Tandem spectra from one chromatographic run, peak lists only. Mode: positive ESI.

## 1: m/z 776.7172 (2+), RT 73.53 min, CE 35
| m/z | rel. int. |
|---|---|
| 758.2858 | 999 |
| 718.6038 | 602 |
| 614.5769 | 528 |
| 549.4717 | 448 |
| 565.1763 | 434 |
| 575.6652 | 344 |
| 479.4834 | 337 |
| 1279.6611 | 287 |
| 362.2302 | 282 |
| 453.3060 | 281 |
| 392.3137 | 270 |
| 759.0423 | 261 |
| 442.1710 | 205 |
| 268.1942 | 204 |

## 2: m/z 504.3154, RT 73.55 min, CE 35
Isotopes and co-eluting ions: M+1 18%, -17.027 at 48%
| m/z | rel. int. |
|---|---|
| 460.3580 | 999 |
| 307.1729 | 457 |
| 486.4152 | 414 |
| 252.2505 | 392 |
| 487.2907 | 368 |
| 458.2378 | 243 |
| 461.4643 | 221 |
| 346.0391 | 220 |
| 444.3327 | 133 |
| 229.1039 | 132 |
| 447.4844 | 105 |
| 254.1906 | 104 |
| 373.9109 | 93 |

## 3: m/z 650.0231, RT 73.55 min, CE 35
| m/z | rel. int. |
|---|---|
| 398.0900 | 999 |
| 524.1442 | 509 |
| 397.4717 | 214 |
| 603.9062 | 168 |
| 352.0541 | 137 |
| 271.0934 | 84 |
| 308.1215 | 52 |
| 631.3525 | 46 |
| 605.3577 | 38 |

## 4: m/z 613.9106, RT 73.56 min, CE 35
| m/z | rel. int. |
|---|---|
| 553.5040 | 999 |
| 596.1920 | 937 |
| 595.0870 | 825 |
| 361.0103 | 770 |
| 483.2330 | 702 |
| 325.2729 | 656 |
| 479.1943 | 641 |
| 557.4432 | 591 |
| 487.8883 | 497 |
| 362.1423 | 492 |
| 412.2250 | 472 |
| 513.2106 | 469 |
| 585.1746 | 449 |
| 379.9737 | 444 |

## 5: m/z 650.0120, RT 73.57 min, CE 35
| m/z | rel. int. |
|---|---|
| 398.0018 | 999 |
| 524.0942 | 472 |
| 603.9727 | 105 |
| 352.0724 | 97 |
| 308.0284 | 84 |
| 631.2482 | 62 |
| 271.0975 | 55 |
| 621.9979 | 38 |
| 605.3817 | 33 |
| 632.2863 | 24 |
| 475.1618 | 23 |
| 272.0121 | 22 |
| 575.1475 | 20 |

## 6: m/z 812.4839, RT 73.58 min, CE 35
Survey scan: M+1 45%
| m/z | rel. int. |
|---|---|
| 685.5903 | 999 |
| 251.0103 | 935 |
| 279.0372 | 801 |
| 454.9419 | 622 |
| 235.0594 | 621 |
| 323.1580 | 533 |
| 559.7317 | 479 |
| 776.8847 | 439 |
| 794.4106 | 413 |
| 263.1447 | 270 |
| 645.2613 | 256 |
| 439.8730 | 254 |
| 533.3423 | 250 |
| 678.1454 | 225 |

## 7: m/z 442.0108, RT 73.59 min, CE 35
| m/z | rel. int. |
|---|---|
| 293.2448 | 999 |
| 382.3521 | 952 |
| 309.2704 | 923 |
| 300.3197 | 856 |
| 353.3209 | 659 |
| 235.2404 | 624 |
| 249.0706 | 616 |
| 395.2751 | 581 |
| 401.3192 | 523 |
| 381.3529 | 444 |
| 291.0371 | 435 |
| 313.2232 | 426 |
| 355.1396 | 417 |
| 412.4298 | 373 |

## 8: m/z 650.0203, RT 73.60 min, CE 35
| m/z | rel. int. |
|---|---|
| 397.9702 | 999 |
| 524.1512 | 242 |
| 603.8670 | 110 |
| 351.9778 | 93 |
| 271.0330 | 56 |
| 631.4348 | 54 |
| 621.6969 | 34 |
| 308.0714 | 29 |
| 632.4164 | 29 |
| 589.3703 | 29 |
| 546.5433 | 22 |

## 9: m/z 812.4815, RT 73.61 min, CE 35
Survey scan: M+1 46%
| m/z | rel. int. |
|---|---|
| 685.3750 | 999 |
| 251.0654 | 661 |
| 262.9899 | 561 |
| 776.6485 | 475 |
| 278.8984 | 454 |
| 323.0065 | 448 |
| 367.0880 | 447 |
| 542.5059 | 416 |
| 766.2128 | 404 |
| 794.3788 | 355 |
| 650.3442 | 290 |
| 235.1531 | 272 |
| 686.0925 | 263 |
| 307.2643 | 256 |

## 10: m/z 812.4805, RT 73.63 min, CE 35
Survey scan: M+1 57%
| m/z | rel. int. |
|---|---|
| 323.1433 | 999 |
| 263.0297 | 935 |
| 278.9524 | 743 |
| 499.3165 | 601 |
| 589.8375 | 594 |
| 251.2938 | 533 |
| 455.1457 | 527 |
| 727.4905 | 503 |
| 794.2869 | 492 |
| 235.2301 | 390 |
| 776.9043 | 336 |
| 394.4152 | 325 |
| 776.1975 | 325 |
| 632.2730 | 319 |

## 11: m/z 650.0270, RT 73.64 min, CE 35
| m/z | rel. int. |
|---|---|
| 398.0038 | 999 |
| 524.0876 | 462 |
| 603.9632 | 199 |
| 352.1344 | 141 |
| 271.0663 | 73 |
| 308.0419 | 35 |
| 632.3351 | 30 |

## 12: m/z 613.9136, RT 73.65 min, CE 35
| m/z | rel. int. |
|---|---|
| 595.3497 | 999 |
| 552.9867 | 365 |
| 568.1400 | 312 |
| 596.3364 | 272 |
| 488.0253 | 270 |
| 362.0823 | 234 |
| 567.1702 | 233 |
| 511.7486 | 180 |
| 361.2259 | 173 |
| 467.8176 | 145 |
| 583.0891 | 143 |
| 384.2361 | 136 |
| 483.2358 | 126 |
| 323.1881 | 112 |

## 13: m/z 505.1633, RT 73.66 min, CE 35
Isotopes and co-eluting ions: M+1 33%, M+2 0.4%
| m/z | rel. int. |
|---|---|
| 301.1636 | 999 |
| 487.3859 | 881 |
| 253.1486 | 290 |
| 307.1079 | 289 |
| 417.4308 | 242 |
| 469.4077 | 229 |
| 285.1996 | 169 |
| 371.1908 | 134 |
| 445.5380 | 131 |
| 458.9518 | 113 |
| 189.0865 | 95 |
| 256.0184 | 85 |
| 235.1287 | 82 |
| 293.2839 | 82 |

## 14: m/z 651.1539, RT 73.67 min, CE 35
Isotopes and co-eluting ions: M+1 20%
| m/z | rel. int. |
|---|---|
| 271.1169 | 999 |
| 519.1162 | 624 |
| 524.4819 | 479 |
| 565.1226 | 45 |
| 433.0858 | 43 |
| 475.0181 | 30 |
| 399.0991 | 30 |
| 398.1152 | 29 |

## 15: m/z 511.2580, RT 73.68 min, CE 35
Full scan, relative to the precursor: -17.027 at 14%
| m/z | rel. int. |
|---|---|
| 253.1461 | 999 |
| 493.3751 | 574 |
| 453.1776 | 281 |
| 451.2971 | 180 |
| 437.1166 | 170 |
| 467.1147 | 147 |
| 258.9596 | 131 |
| 492.7027 | 116 |
| 425.2299 | 110 |
| 422.9914 | 107 |
| 323.3062 | 102 |
| 321.3190 | 102 |
| 249.1769 | 93 |
| 236.9818 | 85 |

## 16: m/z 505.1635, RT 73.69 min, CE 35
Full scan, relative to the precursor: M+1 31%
| m/z | rel. int. |
|---|---|
| 301.1260 | 999 |
| 253.0436 | 827 |
| 487.2076 | 614 |
| 430.9599 | 270 |
| 491.0689 | 243 |
| 461.3804 | 240 |
| 488.3748 | 229 |
| 447.4449 | 198 |
| 313.0692 | 119 |
| 248.8135 | 110 |
| 458.9798 | 106 |
| 391.3343 | 100 |
| 223.1066 | 95 |
| 371.1293 | 93 |

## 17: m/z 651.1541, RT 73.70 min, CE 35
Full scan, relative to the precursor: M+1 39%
| m/z | rel. int. |
|---|---|
| 271.0773 | 999 |
| 519.0692 | 612 |
| 524.4864 | 396 |
| 565.0671 | 49 |
| 433.0750 | 48 |
| 398.9864 | 34 |
| 475.1034 | 28 |
| 403.2650 | 24 |
| 397.9832 | 22 |

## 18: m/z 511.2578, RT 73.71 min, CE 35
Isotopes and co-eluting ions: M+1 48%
| m/z | rel. int. |
|---|---|
| 253.1095 | 999 |
| 492.6947 | 289 |
| 493.3620 | 250 |
| 453.2629 | 228 |
| 259.2546 | 150 |
| 423.1003 | 143 |
| 449.1909 | 140 |
| 437.7775 | 96 |
| 451.2041 | 83 |
| 323.2417 | 82 |
| 479.0012 | 79 |
| 337.0670 | 72 |
| 295.2301 | 69 |
| 439.3609 | 68 |

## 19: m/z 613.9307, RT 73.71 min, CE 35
| m/z | rel. int. |
|---|---|
| 595.4171 | 999 |
| 596.3607 | 666 |
| 553.3714 | 353 |
| 361.0844 | 350 |
| 480.7799 | 318 |
| 525.2189 | 307 |
| 407.3617 | 275 |
| 517.4598 | 247 |
| 483.2442 | 231 |
| 581.2424 | 228 |
| 431.2037 | 225 |
| 398.3555 | 219 |
| 539.3419 | 208 |
| 497.2119 | 206 |

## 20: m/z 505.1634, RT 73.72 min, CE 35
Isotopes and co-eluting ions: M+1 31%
| m/z | rel. int. |
|---|---|
| 253.1580 | 999 |
| 301.1187 | 605 |
| 487.4468 | 527 |
| 486.7138 | 207 |
| 431.0688 | 188 |
| 488.4570 | 172 |
| 447.2727 | 152 |
| 475.0292 | 145 |
| 181.9545 | 121 |
| 445.4370 | 101 |
| 459.4894 | 101 |
| 254.9346 | 95 |
| 393.1465 | 76 |
| 415.1934 | 65 |

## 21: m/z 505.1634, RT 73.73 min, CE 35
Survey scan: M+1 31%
| m/z | rel. int. |
|---|---|
| 253.1140 | 999 |
| 254.1510 | 800 |
| 488.4229 | 339 |
| 302.1208 | 146 |
| 487.3095 | 97 |
| 296.1718 | 74 |
| 469.4086 | 70 |
| 418.4227 | 60 |
| 447.0044 | 54 |
| 256.2003 | 51 |
| 255.3095 | 44 |
| 371.2503 | 41 |
| 312.8104 | 40 |
| 387.3700 | 39 |

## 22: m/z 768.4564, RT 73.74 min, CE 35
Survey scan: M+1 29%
| m/z | rel. int. |
|---|---|
| 278.9719 | 999 |
| 263.1279 | 856 |
| 234.9096 | 794 |
| 251.1381 | 779 |
| 499.0989 | 268 |
| 410.8572 | 262 |
| 322.9113 | 253 |
| 455.0412 | 235 |
| 365.1070 | 235 |
| 731.8895 | 218 |
| 367.1231 | 211 |
| 289.1540 | 207 |
| 750.0841 | 201 |
| 413.0446 | 163 |

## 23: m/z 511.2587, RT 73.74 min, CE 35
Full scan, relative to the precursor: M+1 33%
| m/z | rel. int. |
|---|---|
| 253.0913 | 999 |
| 493.3298 | 834 |
| 451.1976 | 454 |
| 367.2487 | 263 |
| 409.1753 | 244 |
| 437.2238 | 220 |
| 383.3476 | 208 |
| 452.8456 | 185 |
| 339.3137 | 171 |
| 411.4796 | 170 |
| 467.0403 | 167 |
| 397.1379 | 166 |
| 285.1310 | 150 |
| 267.1774 | 147 |

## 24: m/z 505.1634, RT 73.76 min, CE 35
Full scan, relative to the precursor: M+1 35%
| m/z | rel. int. |
|---|---|
| 254.0471 | 999 |
| 488.3242 | 715 |
| 253.0342 | 647 |
| 487.3699 | 533 |
| 489.3470 | 279 |
| 398.3558 | 263 |
| 404.9901 | 240 |
| 312.3790 | 238 |
| 301.1254 | 233 |
| 459.1896 | 200 |
| 313.2084 | 159 |
| 185.0900 | 152 |
| 460.0982 | 151 |
| 470.8178 | 139 |

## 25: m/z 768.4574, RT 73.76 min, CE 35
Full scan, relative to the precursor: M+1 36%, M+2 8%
| m/z | rel. int. |
|---|---|
| 278.9495 | 999 |
| 251.1102 | 843 |
| 322.8821 | 765 |
| 235.0606 | 701 |
| 410.9717 | 565 |
| 454.9329 | 539 |
| 262.9635 | 502 |
| 732.6331 | 314 |
| 307.0201 | 265 |
| 367.0760 | 260 |
| 351.0541 | 250 |
| 690.7464 | 249 |
| 394.8102 | 178 |
| 364.9771 | 171 |

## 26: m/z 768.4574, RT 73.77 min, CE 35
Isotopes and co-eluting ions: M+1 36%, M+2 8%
| m/z | rel. int. |
|---|---|
| 412.2173 | 999 |
| 278.9485 | 947 |
| 322.9114 | 907 |
| 709.4416 | 779 |
| 264.1384 | 630 |
| 234.7996 | 591 |
| 263.0627 | 577 |
| 751.4235 | 519 |
| 661.9847 | 495 |
| 251.0140 | 472 |
| 219.0537 | 444 |
| 725.5499 | 440 |
| 439.8481 | 353 |
| 595.7170 | 353 |

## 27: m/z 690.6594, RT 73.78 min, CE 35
| m/z | rel. int. |
|---|---|
| 673.3918 | 999 |
| 672.4678 | 696 |
| 556.3172 | 378 |
| 474.9890 | 344 |
| 592.6949 | 306 |
| 648.8994 | 300 |
| 467.4459 | 293 |
| 645.0319 | 292 |
| 253.0882 | 263 |
| 514.8213 | 243 |
| 577.4370 | 234 |
| 378.4516 | 226 |
| 407.2666 | 218 |
| 527.3607 | 218 |

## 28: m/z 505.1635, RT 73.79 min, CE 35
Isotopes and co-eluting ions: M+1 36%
| m/z | rel. int. |
|---|---|
| 253.1848 | 999 |
| 254.1251 | 523 |
| 302.2177 | 427 |
| 488.2503 | 387 |
| 487.4201 | 294 |
| 313.2122 | 278 |
| 282.1788 | 265 |
| 301.1813 | 244 |
| 254.9135 | 226 |
| 489.1006 | 225 |
| 269.2540 | 197 |
| 447.4315 | 190 |
| 474.4172 | 172 |
| 432.4535 | 170 |

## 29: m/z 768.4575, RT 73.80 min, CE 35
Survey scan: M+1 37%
| m/z | rel. int. |
|---|---|
| 278.9337 | 999 |
| 263.1445 | 949 |
| 323.0400 | 909 |
| 251.1158 | 761 |
| 234.9765 | 664 |
| 732.5093 | 643 |
| 350.8193 | 571 |
| 294.8603 | 407 |
| 542.9922 | 360 |
| 366.9203 | 268 |
| 411.2834 | 257 |
| 733.2806 | 225 |
| 338.8969 | 223 |
| 218.9392 | 210 |

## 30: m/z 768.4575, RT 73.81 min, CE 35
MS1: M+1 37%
| m/z | rel. int. |
|---|---|
| 751.3779 | 999 |
| 351.2752 | 665 |
| 250.9958 | 645 |
| 263.0634 | 639 |
| 278.8724 | 630 |
| 323.0794 | 618 |
| 733.4654 | 582 |
| 367.0250 | 577 |
| 235.1098 | 552 |
| 661.7798 | 519 |
| 412.1189 | 510 |
| 235.9168 | 440 |
| 279.8212 | 313 |
| 296.2427 | 309 |

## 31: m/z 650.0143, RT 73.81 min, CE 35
| m/z | rel. int. |
|---|---|
| 397.9336 | 999 |
| 631.3663 | 804 |
| 603.7524 | 541 |
| 271.1876 | 527 |
| 632.3823 | 514 |
| 524.0842 | 463 |
| 352.0071 | 455 |
| 519.3282 | 314 |
| 272.1339 | 293 |
| 371.2466 | 286 |
| 474.9048 | 264 |
| 589.3847 | 247 |
| 417.1308 | 227 |
| 531.3332 | 222 |

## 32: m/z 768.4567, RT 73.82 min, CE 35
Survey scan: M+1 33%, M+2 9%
| m/z | rel. int. |
|---|---|
| 251.0909 | 999 |
| 252.0494 | 722 |
| 295.0635 | 497 |
| 264.0507 | 464 |
| 262.8138 | 463 |
| 367.0708 | 431 |
| 235.0245 | 430 |
| 711.6968 | 399 |
| 218.9175 | 381 |
| 236.1456 | 365 |
| 733.0522 | 303 |
| 455.2363 | 302 |
| 351.9435 | 280 |
| 323.0266 | 262 |

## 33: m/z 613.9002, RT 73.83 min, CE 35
| m/z | rel. int. |
|---|---|
| 595.3042 | 999 |
| 553.3235 | 637 |
| 596.4500 | 579 |
| 581.2111 | 422 |
| 555.3191 | 341 |
| 368.3564 | 313 |
| 272.2662 | 237 |
| 455.4249 | 221 |
| 540.8597 | 220 |
| 307.0923 | 207 |
| 353.2657 | 207 |
| 495.5674 | 203 |
| 470.4163 | 202 |
| 554.3391 | 202 |

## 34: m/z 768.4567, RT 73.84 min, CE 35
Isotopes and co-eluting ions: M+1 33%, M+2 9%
| m/z | rel. int. |
|---|---|
| 752.3022 | 999 |
| 265.0756 | 938 |
| 711.6363 | 847 |
| 734.5089 | 816 |
| 251.2189 | 791 |
| 608.4654 | 787 |
| 543.3661 | 758 |
| 396.8888 | 651 |
| 746.6309 | 643 |
| 738.2905 | 625 |
| 252.1739 | 612 |
| 252.8251 | 604 |
| 618.3983 | 603 |
| 688.7805 | 592 |

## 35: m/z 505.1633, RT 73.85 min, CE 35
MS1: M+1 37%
| m/z | rel. int. |
|---|---|
| 489.2073 | 999 |
| 449.2859 | 338 |
| 303.1168 | 294 |
| 301.9886 | 213 |
| 419.1407 | 204 |
| 372.0775 | 201 |
| 374.4146 | 190 |
| 254.2080 | 183 |
| 337.1970 | 138 |
| 333.4078 | 136 |
| 461.0261 | 127 |
| 471.5652 | 125 |
| 401.3048 | 109 |
| 277.1903 | 108 |

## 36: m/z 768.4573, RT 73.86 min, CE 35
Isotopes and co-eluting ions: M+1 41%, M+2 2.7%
| m/z | rel. int. |
|---|---|
| 253.2182 | 999 |
| 234.8258 | 949 |
| 265.1148 | 805 |
| 746.5308 | 668 |
| 502.4800 | 662 |
| 413.0320 | 586 |
| 251.9701 | 580 |
| 550.0941 | 576 |
| 734.8727 | 557 |
| 340.7386 | 508 |
| 238.2672 | 466 |
| 566.3060 | 460 |
| 326.8962 | 430 |
| 309.2187 | 422 |

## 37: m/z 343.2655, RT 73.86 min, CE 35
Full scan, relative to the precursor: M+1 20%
| m/z | rel. int. |
|---|---|
| 325.2396 | 999 |
| 314.3826 | 57 |
| 307.2129 | 44 |

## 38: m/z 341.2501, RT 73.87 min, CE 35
| m/z | rel. int. |
|---|---|
| 323.2271 | 999 |
| 247.2824 | 40 |
| 121.0152 | 31 |
| 305.2970 | 30 |
| 135.0664 | 28 |
| 245.2866 | 22 |
| 217.1268 | 22 |
| 231.2501 | 21 |
| 312.3203 | 20 |

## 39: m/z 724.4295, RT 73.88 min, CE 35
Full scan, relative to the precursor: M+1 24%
| m/z | rel. int. |
|---|---|
| 365.1346 | 999 |
| 706.9980 | 979 |
| 250.9885 | 950 |
| 366.9119 | 789 |
| 320.9635 | 767 |
| 620.8729 | 749 |
| 234.8494 | 587 |
| 278.8415 | 531 |
| 688.4951 | 523 |
| 323.2966 | 522 |
| 219.0214 | 514 |
| 262.9438 | 496 |
| 239.0195 | 443 |
| 295.0092 | 441 |

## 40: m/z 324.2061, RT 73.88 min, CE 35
| m/z | rel. int. |
|---|---|
| 268.1072 | 999 |
| 212.1248 | 23 |

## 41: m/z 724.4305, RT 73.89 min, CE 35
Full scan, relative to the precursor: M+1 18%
| m/z | rel. int. |
|---|---|
| 234.9346 | 999 |
| 321.0480 | 974 |
| 251.0771 | 954 |
| 689.1697 | 895 |
| 263.0582 | 831 |
| 367.0314 | 696 |
| 620.9828 | 606 |
| 707.0901 | 575 |
| 279.0844 | 549 |
| 411.2803 | 483 |
| 322.9199 | 457 |
| 706.3651 | 422 |
| 218.9833 | 355 |
| 499.0990 | 335 |

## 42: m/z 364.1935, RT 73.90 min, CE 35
| m/z | rel. int. |
|---|---|
| 121.9515 | 999 |
| 243.2093 | 345 |
| 275.1329 | 289 |
| 346.2102 | 184 |

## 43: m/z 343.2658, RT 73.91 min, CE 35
| m/z | rel. int. |
|---|---|
| 325.1989 | 999 |
| 307.2308 | 35 |

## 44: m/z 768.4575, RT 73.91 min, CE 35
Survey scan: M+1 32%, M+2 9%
| m/z | rel. int. |
|---|---|
| 253.1393 | 999 |
| 351.2044 | 739 |
| 263.1434 | 570 |
| 278.8012 | 483 |
| 596.5345 | 387 |
| 693.5295 | 366 |
| 752.3801 | 332 |
| 544.9703 | 314 |
| 455.8763 | 286 |
| 252.1763 | 286 |
| 410.9078 | 264 |
| 753.4049 | 263 |
| 582.5399 | 242 |
| 235.0734 | 230 |

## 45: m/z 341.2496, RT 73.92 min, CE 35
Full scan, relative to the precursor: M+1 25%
| m/z | rel. int. |
|---|---|
| 323.2689 | 999 |
| 247.2499 | 45 |
| 305.2551 | 43 |
| 121.0157 | 30 |
| 149.1340 | 25 |
| 135.0911 | 24 |
| 209.0237 | 21 |

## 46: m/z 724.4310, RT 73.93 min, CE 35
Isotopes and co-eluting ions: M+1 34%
| m/z | rel. int. |
|---|---|
| 263.0486 | 999 |
| 279.0025 | 922 |
| 251.1163 | 858 |
| 323.0139 | 710 |
| 235.0792 | 687 |
| 455.0533 | 527 |
| 218.9837 | 493 |
| 688.6223 | 464 |
| 367.0988 | 451 |
| 307.0909 | 337 |
| 207.0853 | 337 |
| 410.9260 | 308 |
| 706.3122 | 301 |
| 593.9716 | 265 |

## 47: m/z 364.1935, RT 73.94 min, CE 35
| m/z | rel. int. |
|---|---|
| 121.9510 | 999 |
| 243.1341 | 384 |
| 275.0528 | 218 |
| 346.1963 | 138 |
| 318.2529 | 33 |
| 336.1816 | 25 |

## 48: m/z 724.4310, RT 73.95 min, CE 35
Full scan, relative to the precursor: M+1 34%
| m/z | rel. int. |
|---|---|
| 263.0201 | 999 |
| 234.9250 | 636 |
| 278.9812 | 517 |
| 251.0980 | 452 |
| 322.9485 | 449 |
| 207.0840 | 342 |
| 689.2914 | 339 |
| 411.3811 | 335 |
| 219.0322 | 322 |
| 264.1615 | 306 |
| 690.1036 | 283 |
| 707.1262 | 280 |
| 665.4693 | 265 |
| 642.1921 | 265 |

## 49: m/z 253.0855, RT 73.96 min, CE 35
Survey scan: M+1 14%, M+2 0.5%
| m/z | rel. int. |
|---|---|
| 150.9347 | 999 |
| 238.0396 | 196 |
| 128.9780 | 121 |
| 225.2294 | 86 |
| 167.0809 | 65 |
| 152.0403 | 59 |
| 179.1410 | 46 |
| 102.9206 | 34 |
| 185.1439 | 34 |
| 165.0995 | 29 |
| 239.1598 | 27 |
| 169.1104 | 27 |

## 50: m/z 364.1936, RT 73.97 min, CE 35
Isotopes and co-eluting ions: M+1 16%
| m/z | rel. int. |
|---|---|
| 121.9471 | 999 |
| 243.2035 | 357 |
| 275.1915 | 186 |
| 346.2500 | 121 |
| 336.3253 | 29 |

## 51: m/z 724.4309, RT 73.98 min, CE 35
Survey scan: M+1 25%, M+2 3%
| m/z | rel. int. |
|---|---|
| 251.0806 | 999 |
| 234.9622 | 756 |
| 278.9029 | 655 |
| 263.1677 | 502 |
| 366.9493 | 496 |
| 411.0795 | 461 |
| 218.9510 | 444 |
| 323.0773 | 430 |
| 688.8546 | 413 |
| 207.0653 | 383 |
| 235.9376 | 332 |
| 252.0932 | 311 |
| 707.7068 | 269 |
| 306.9374 | 232 |

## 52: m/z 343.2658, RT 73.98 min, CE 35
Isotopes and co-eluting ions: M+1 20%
| m/z | rel. int. |
|---|---|
| 325.2265 | 999 |
| 307.2523 | 44 |
| 315.3898 | 29 |

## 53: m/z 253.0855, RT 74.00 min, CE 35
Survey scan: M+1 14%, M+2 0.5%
| m/z | rel. int. |
|---|---|
| 151.0005 | 999 |
| 225.1539 | 140 |
| 129.0137 | 137 |
| 238.1645 | 124 |
| 197.0605 | 83 |
| 152.0821 | 60 |
| 102.9831 | 30 |
| 166.9883 | 29 |
| 185.1449 | 25 |
| 179.0520 | 21 |

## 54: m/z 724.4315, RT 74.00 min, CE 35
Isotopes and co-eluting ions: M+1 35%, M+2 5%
| m/z | rel. int. |
|---|---|
| 251.0694 | 999 |
| 278.9205 | 989 |
| 234.9576 | 790 |
| 322.9234 | 671 |
| 262.9833 | 665 |
| 688.8401 | 562 |
| 367.0554 | 488 |
| 411.1000 | 472 |
| 219.0406 | 423 |
| 264.1440 | 337 |
| 306.9598 | 285 |
| 295.1281 | 276 |
| 351.0042 | 263 |
| 498.8954 | 254 |

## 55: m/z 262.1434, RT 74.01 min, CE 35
| m/z | rel. int. |
|---|---|
| 206.0374 | 999 |
| 247.2191 | 627 |
| 202.0947 | 315 |
| 145.9718 | 112 |
| 203.2048 | 75 |
| 188.0660 | 31 |
| 160.0001 | 25 |

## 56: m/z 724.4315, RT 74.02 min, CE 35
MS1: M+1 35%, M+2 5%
| m/z | rel. int. |
|---|---|
| 234.9850 | 999 |
| 208.8864 | 816 |
| 411.1288 | 680 |
| 263.0573 | 583 |
| 265.1655 | 576 |
| 708.4617 | 575 |
| 690.7293 | 554 |
| 253.0166 | 477 |
| 689.8354 | 409 |
| 236.0332 | 371 |
| 237.0292 | 322 |
| 501.2929 | 305 |
| 668.3339 | 304 |
| 647.8984 | 295 |

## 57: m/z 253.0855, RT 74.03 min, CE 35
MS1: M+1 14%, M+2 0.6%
| m/z | rel. int. |
|---|---|
| 150.9870 | 999 |
| 238.1367 | 182 |
| 129.0102 | 100 |
| 225.1090 | 59 |
| 197.0166 | 47 |
| 151.9416 | 40 |
| 235.1503 | 36 |
| 167.0379 | 36 |
| 179.1734 | 26 |
| 169.0529 | 21 |

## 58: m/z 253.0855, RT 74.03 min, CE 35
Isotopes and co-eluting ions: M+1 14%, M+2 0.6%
| m/z | rel. int. |
|---|---|
| 150.9852 | 999 |
| 151.9885 | 293 |
| 128.9561 | 126 |
| 237.9957 | 115 |
| 239.0729 | 103 |
| 225.0588 | 71 |
| 226.1802 | 61 |
| 130.0582 | 43 |
| 197.1484 | 32 |
| 198.0342 | 31 |

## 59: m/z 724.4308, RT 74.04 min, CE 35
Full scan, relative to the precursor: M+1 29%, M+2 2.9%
| m/z | rel. int. |
|---|---|
| 234.9607 | 999 |
| 278.8828 | 880 |
| 265.0884 | 670 |
| 262.9753 | 640 |
| 251.9865 | 545 |
| 322.9917 | 469 |
| 708.3979 | 466 |
| 251.0820 | 394 |
| 689.9518 | 384 |
| 252.8238 | 380 |
| 500.0115 | 378 |
| 367.0843 | 336 |
| 236.8077 | 306 |
| 353.1456 | 264 |

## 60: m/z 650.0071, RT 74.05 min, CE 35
| m/z | rel. int. |
|---|---|
| 631.2740 | 999 |
| 271.1640 | 930 |
| 632.4103 | 832 |
| 575.5751 | 443 |
| 474.8640 | 331 |
| 438.1946 | 315 |
| 588.4551 | 278 |
| 505.2258 | 272 |
| 491.2028 | 270 |
| 517.5673 | 245 |
| 606.1411 | 235 |
| 310.9324 | 231 |
| 398.3264 | 226 |
| 589.8857 | 225 |

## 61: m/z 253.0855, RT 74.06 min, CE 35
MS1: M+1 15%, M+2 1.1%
| m/z | rel. int. |
|---|---|
| 150.9527 | 999 |
| 151.9307 | 329 |
| 239.1074 | 123 |
| 128.9286 | 98 |
| 238.0833 | 98 |
| 226.2103 | 69 |
| 225.1119 | 64 |
| 130.0389 | 45 |
| 198.0863 | 39 |
| 185.0541 | 39 |
| 167.1433 | 36 |
| 236.1347 | 28 |
| 102.9618 | 28 |
| 208.1398 | 27 |

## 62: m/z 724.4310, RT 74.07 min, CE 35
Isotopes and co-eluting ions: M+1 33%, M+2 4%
| m/z | rel. int. |
|---|---|
| 235.0198 | 999 |
| 690.1908 | 638 |
| 236.0998 | 521 |
| 263.1430 | 509 |
| 691.0303 | 507 |
| 265.1232 | 476 |
| 412.0031 | 441 |
| 207.9695 | 436 |
| 251.1888 | 430 |
| 295.0779 | 400 |
| 708.2748 | 389 |
| 263.9306 | 345 |
| 219.1888 | 317 |
| 542.1130 | 316 |

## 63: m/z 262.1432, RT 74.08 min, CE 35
| m/z | rel. int. |
|---|---|
| 206.0245 | 999 |
| 247.0553 | 692 |
| 202.0752 | 295 |
| 145.9912 | 119 |
| 203.1750 | 82 |
| 160.0461 | 26 |

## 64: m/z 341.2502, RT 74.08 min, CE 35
| m/z | rel. int. |
|---|---|
| 323.2244 | 999 |
| 247.2218 | 43 |
| 134.9539 | 39 |
| 305.3497 | 35 |
| 147.0812 | 33 |
| 183.0770 | 23 |
| 123.1219 | 23 |
| 186.9564 | 20 |

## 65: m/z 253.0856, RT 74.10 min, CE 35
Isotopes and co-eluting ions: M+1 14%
| m/z | rel. int. |
|---|---|
| 150.9555 | 999 |
| 152.0303 | 426 |
| 238.1386 | 155 |
| 239.0812 | 148 |
| 129.0320 | 103 |
| 236.1647 | 62 |
| 226.0968 | 61 |
| 225.1625 | 59 |
| 180.1219 | 35 |
| 129.9690 | 32 |
| 103.0184 | 29 |
| 167.9296 | 29 |
| 198.0635 | 28 |
| 185.1114 | 28 |

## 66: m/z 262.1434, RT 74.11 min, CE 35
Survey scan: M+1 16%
| m/z | rel. int. |
|---|---|
| 206.0466 | 999 |
| 247.1035 | 632 |
| 202.1069 | 284 |
| 146.0214 | 109 |
| 203.1938 | 91 |
| 246.0917 | 45 |
| 160.0640 | 31 |

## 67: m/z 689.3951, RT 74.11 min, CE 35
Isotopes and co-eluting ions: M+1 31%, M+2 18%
| m/z | rel. int. |
|---|---|
| 671.2761 | 999 |
| 645.3350 | 849 |
| 309.1970 | 394 |
| 601.2282 | 355 |
| 652.8124 | 330 |
| 487.4097 | 279 |
| 646.3024 | 260 |
| 559.2849 | 239 |
| 554.9389 | 234 |
| 395.2205 | 230 |
| 615.4271 | 202 |
| 442.8896 | 201 |
| 474.6804 | 199 |
| 662.3367 | 199 |

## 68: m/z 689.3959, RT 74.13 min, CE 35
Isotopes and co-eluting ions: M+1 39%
| m/z | rel. int. |
|---|---|
| 645.2924 | 999 |
| 657.4670 | 502 |
| 671.4823 | 425 |
| 485.2001 | 329 |
| 308.9971 | 231 |
| 615.1891 | 227 |
| 509.3743 | 222 |
| 560.2720 | 211 |
| 515.1838 | 207 |
| 602.5628 | 182 |
| 473.1334 | 168 |
| 670.2940 | 160 |
| 403.3497 | 146 |
| 314.8865 | 139 |

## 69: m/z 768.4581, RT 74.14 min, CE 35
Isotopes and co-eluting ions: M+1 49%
| m/z | rel. int. |
|---|---|
| 750.3904 | 999 |
| 435.2097 | 525 |
| 732.2711 | 415 |
| 524.4144 | 399 |
| 691.1092 | 330 |
| 271.1342 | 327 |
| 323.0144 | 312 |
| 279.1430 | 294 |
| 543.1046 | 260 |
| 564.1929 | 256 |
| 544.4499 | 242 |
| 235.0958 | 239 |
| 301.2427 | 216 |
| 635.2067 | 200 |

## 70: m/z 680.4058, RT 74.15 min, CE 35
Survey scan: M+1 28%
| m/z | rel. int. |
|---|---|
| 366.9647 | 999 |
| 234.9389 | 870 |
| 250.9888 | 645 |
| 662.6210 | 625 |
| 218.9524 | 623 |
| 278.9957 | 585 |
| 263.0690 | 536 |
| 645.1779 | 418 |
| 322.9210 | 405 |
| 309.2602 | 380 |
| 624.1232 | 328 |
| 394.9340 | 291 |
| 321.1280 | 227 |
| 271.0964 | 197 |

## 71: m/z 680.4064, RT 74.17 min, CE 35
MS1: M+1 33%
| m/z | rel. int. |
|---|---|
| 367.2513 | 999 |
| 251.0850 | 946 |
| 235.0571 | 928 |
| 322.9849 | 900 |
| 644.4524 | 841 |
| 263.0382 | 681 |
| 294.9260 | 667 |
| 662.8060 | 575 |
| 207.0733 | 419 |
| 645.2357 | 381 |
| 410.8567 | 376 |
| 277.1028 | 334 |
| 279.0224 | 320 |
| 321.1506 | 311 |

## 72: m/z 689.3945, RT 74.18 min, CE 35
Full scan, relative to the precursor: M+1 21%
| m/z | rel. int. |
|---|---|
| 671.4645 | 999 |
| 643.2474 | 800 |
| 419.0346 | 412 |
| 645.2997 | 343 |
| 394.8746 | 314 |
| 615.6278 | 270 |
| 559.6252 | 255 |
| 334.7703 | 253 |
| 553.5733 | 247 |
| 360.9769 | 237 |
| 527.4721 | 226 |
| 409.1940 | 222 |
| 391.1559 | 211 |
| 469.4444 | 210 |

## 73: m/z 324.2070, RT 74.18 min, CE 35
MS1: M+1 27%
| m/z | rel. int. |
|---|---|
| 268.1264 | 999 |
| 212.0984 | 31 |

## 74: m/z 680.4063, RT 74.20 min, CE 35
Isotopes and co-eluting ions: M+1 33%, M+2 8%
| m/z | rel. int. |
|---|---|
| 250.9955 | 999 |
| 235.0334 | 879 |
| 278.9365 | 782 |
| 367.0648 | 744 |
| 207.0372 | 711 |
| 644.9472 | 699 |
| 219.0213 | 698 |
| 263.0739 | 567 |
| 323.1234 | 532 |
| 644.3176 | 361 |
| 454.8743 | 350 |
| 411.1162 | 295 |
| 190.9219 | 240 |
| 573.0743 | 221 |

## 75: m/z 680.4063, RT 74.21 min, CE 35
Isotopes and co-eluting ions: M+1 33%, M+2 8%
| m/z | rel. int. |
|---|---|
| 301.1108 | 999 |
| 549.1407 | 408 |
| 251.1063 | 155 |
| 207.1338 | 138 |
| 235.1067 | 126 |
| 263.2423 | 103 |
| 286.1771 | 98 |
| 366.7458 | 94 |
| 644.9557 | 75 |
| 279.0958 | 74 |
| 208.1447 | 72 |
| 410.9557 | 71 |
| 323.1847 | 71 |
| 645.8546 | 63 |

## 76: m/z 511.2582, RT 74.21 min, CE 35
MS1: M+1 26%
| m/z | rel. int. |
|---|---|
| 253.0970 | 999 |
| 493.3575 | 889 |
| 451.2347 | 663 |
| 379.4235 | 485 |
| 323.1777 | 369 |
| 341.8040 | 359 |
| 464.9786 | 328 |
| 293.2328 | 291 |
| 289.0414 | 259 |
| 339.2087 | 236 |
| 453.2239 | 226 |
| 484.3167 | 224 |
| 394.7531 | 222 |
| 237.2625 | 219 |

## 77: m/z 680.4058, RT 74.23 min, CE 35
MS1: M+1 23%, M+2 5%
| m/z | rel. int. |
|---|---|
| 301.0449 | 999 |
| 549.1718 | 491 |
| 644.8688 | 217 |
| 234.9388 | 204 |
| 250.9796 | 204 |
| 278.9130 | 178 |
| 366.8596 | 173 |
| 323.0167 | 161 |
| 263.0154 | 141 |
| 207.1265 | 126 |
| 218.9798 | 121 |
| 294.9674 | 97 |
| 411.0454 | 90 |
| 646.0392 | 84 |

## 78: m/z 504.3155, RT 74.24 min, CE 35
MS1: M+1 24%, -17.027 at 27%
| m/z | rel. int. |
|---|---|
| 325.0896 | 999 |
| 486.3700 | 639 |
| 487.1441 | 241 |
| 469.4144 | 128 |
| 248.2295 | 115 |
| 163.1432 | 107 |
| 251.0718 | 98 |
| 418.0907 | 92 |
| 271.0797 | 86 |
| 429.4214 | 83 |
| 468.6568 | 77 |
| 282.3232 | 76 |
| 233.2110 | 70 |
| 308.7946 | 69 |

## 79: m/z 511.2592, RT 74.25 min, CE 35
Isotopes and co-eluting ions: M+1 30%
| m/z | rel. int. |
|---|---|
| 451.3495 | 999 |
| 253.0753 | 671 |
| 453.1298 | 567 |
| 338.8536 | 565 |
| 493.3618 | 564 |
| 323.0424 | 440 |
| 351.0834 | 387 |
| 475.2130 | 383 |
| 418.8030 | 368 |
| 413.2275 | 353 |
| 363.2150 | 338 |
| 381.1877 | 334 |
| 307.2504 | 320 |
| 267.2554 | 318 |

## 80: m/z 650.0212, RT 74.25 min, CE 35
| m/z | rel. int. |
|---|---|
| 271.2030 | 999 |
| 519.3619 | 622 |
| 631.2481 | 370 |
| 475.3130 | 344 |
| 587.4473 | 340 |
| 575.2731 | 319 |
| 443.2439 | 313 |
| 613.4092 | 295 |
| 251.3015 | 280 |
| 301.2593 | 246 |
| 285.2698 | 226 |
| 592.5231 | 217 |
| 632.2195 | 213 |
| 471.6960 | 208 |

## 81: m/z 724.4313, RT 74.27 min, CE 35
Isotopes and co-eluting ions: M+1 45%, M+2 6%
| m/z | rel. int. |
|---|---|
| 263.0609 | 999 |
| 251.0539 | 953 |
| 234.9899 | 872 |
| 218.9611 | 685 |
| 689.0081 | 537 |
| 278.8690 | 487 |
| 367.0358 | 464 |
| 295.0114 | 449 |
| 411.3506 | 416 |
| 323.1324 | 389 |
| 207.0870 | 275 |
| 382.6983 | 253 |
| 307.1392 | 238 |
| 350.8076 | 200 |

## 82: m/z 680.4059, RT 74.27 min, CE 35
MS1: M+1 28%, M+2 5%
| m/z | rel. int. |
|---|---|
| 301.0837 | 999 |
| 234.9924 | 478 |
| 367.0147 | 428 |
| 323.0151 | 427 |
| 549.1043 | 416 |
| 251.0484 | 400 |
| 263.0666 | 389 |
| 207.0080 | 294 |
| 644.7547 | 283 |
| 218.9666 | 201 |
| 278.9592 | 196 |
| 410.9363 | 183 |
| 252.1111 | 153 |
| 295.0108 | 137 |

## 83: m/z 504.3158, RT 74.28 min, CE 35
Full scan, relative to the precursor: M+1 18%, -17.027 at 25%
| m/z | rel. int. |
|---|---|
| 486.7639 | 999 |
| 325.2189 | 786 |
| 233.1206 | 187 |
| 410.1331 | 124 |
| 282.2843 | 116 |
| 433.2225 | 111 |
| 215.2061 | 102 |
| 481.4975 | 80 |
| 447.3500 | 73 |
| 367.4300 | 73 |
| 307.2752 | 70 |
| 309.2372 | 70 |
| 468.3411 | 64 |
| 416.4312 | 64 |

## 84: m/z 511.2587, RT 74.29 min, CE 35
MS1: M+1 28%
| m/z | rel. int. |
|---|---|
| 493.2172 | 999 |
| 423.4944 | 328 |
| 379.4292 | 313 |
| 267.1621 | 232 |
| 309.1588 | 202 |
| 343.2219 | 175 |
| 253.0748 | 171 |
| 464.4667 | 158 |
| 453.3195 | 142 |
| 295.2112 | 134 |
| 278.9512 | 129 |
| 467.3541 | 117 |
| 465.6827 | 109 |
| 339.4203 | 101 |

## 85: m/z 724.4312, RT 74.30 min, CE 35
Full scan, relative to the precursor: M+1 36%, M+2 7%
| m/z | rel. int. |
|---|---|
| 263.0669 | 999 |
| 235.0357 | 977 |
| 251.0714 | 918 |
| 367.0286 | 668 |
| 279.0996 | 482 |
| 218.9742 | 448 |
| 323.0537 | 433 |
| 410.8957 | 395 |
| 688.6011 | 341 |
| 294.9269 | 306 |
| 689.2939 | 221 |
| 705.1857 | 218 |
| 306.7294 | 212 |
| 338.9292 | 167 |

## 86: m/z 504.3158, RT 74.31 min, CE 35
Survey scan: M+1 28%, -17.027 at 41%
| m/z | rel. int. |
|---|---|
| 325.2475 | 999 |
| 486.0836 | 767 |
| 486.9839 | 592 |
| 233.0001 | 414 |
| 469.1468 | 206 |
| 283.2957 | 184 |
| 429.3869 | 166 |
| 458.4143 | 139 |
| 214.8185 | 133 |
| 490.3954 | 113 |
| 374.3558 | 101 |
| 421.1951 | 100 |
| 455.4571 | 86 |
| 309.3839 | 81 |

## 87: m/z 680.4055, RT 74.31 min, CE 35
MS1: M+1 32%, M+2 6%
| m/z | rel. int. |
|---|---|
| 302.1635 | 999 |
| 301.1674 | 786 |
| 235.0987 | 703 |
| 645.7288 | 642 |
| 251.1154 | 578 |
| 646.7104 | 571 |
| 366.8911 | 489 |
| 252.2179 | 476 |
| 323.0149 | 459 |
| 279.1319 | 429 |
| 550.1118 | 368 |
| 367.9496 | 359 |
| 208.9854 | 351 |
| 207.9976 | 340 |

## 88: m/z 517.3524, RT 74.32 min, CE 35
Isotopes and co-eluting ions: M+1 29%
| m/z | rel. int. |
|---|---|
| 259.1808 | 999 |
| 498.9622 | 192 |
| 441.0930 | 100 |
| 323.3047 | 100 |
| 459.3643 | 86 |
| 242.1667 | 80 |
| 442.9561 | 56 |
| 287.2301 | 47 |
| 264.0771 | 45 |
| 329.1389 | 44 |
| 387.3131 | 43 |
| 182.9858 | 42 |
| 352.2006 | 40 |
| 437.4044 | 39 |

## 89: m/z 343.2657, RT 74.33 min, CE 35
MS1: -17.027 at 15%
| m/z | rel. int. |
|---|---|
| 325.2785 | 999 |
| 314.3516 | 75 |
| 307.2968 | 43 |
| 297.2296 | 28 |
| 315.3677 | 27 |

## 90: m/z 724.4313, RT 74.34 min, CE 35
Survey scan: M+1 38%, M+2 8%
| m/z | rel. int. |
|---|---|
| 251.0614 | 999 |
| 219.0411 | 780 |
| 234.9143 | 719 |
| 263.0717 | 559 |
| 367.0524 | 556 |
| 688.9044 | 523 |
| 207.0637 | 466 |
| 322.9325 | 447 |
| 294.9819 | 400 |
| 309.0723 | 352 |
| 279.1339 | 308 |
| 499.1505 | 297 |
| 411.1308 | 293 |
| 307.0743 | 276 |

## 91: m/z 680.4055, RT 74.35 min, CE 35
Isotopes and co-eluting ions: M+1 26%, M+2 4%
| m/z | rel. int. |
|---|---|
| 549.9152 | 999 |
| 265.1252 | 830 |
| 301.1489 | 791 |
| 302.1578 | 760 |
| 646.8478 | 748 |
| 366.8492 | 601 |
| 253.1360 | 527 |
| 252.2858 | 452 |
| 235.0098 | 398 |
| 369.1081 | 391 |
| 367.9565 | 347 |
| 574.1691 | 339 |
| 251.1354 | 336 |
| 220.0150 | 317 |

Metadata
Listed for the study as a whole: Petroselinum crispum, blank sample
Mass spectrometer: LTQ-FT (Thermo Fisher Scientific)
Sample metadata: organism: Petroselinum crispum; tissue: shoot; treatment: greenhouse grown
Dataset: LC-MS analysis of parsley
Repository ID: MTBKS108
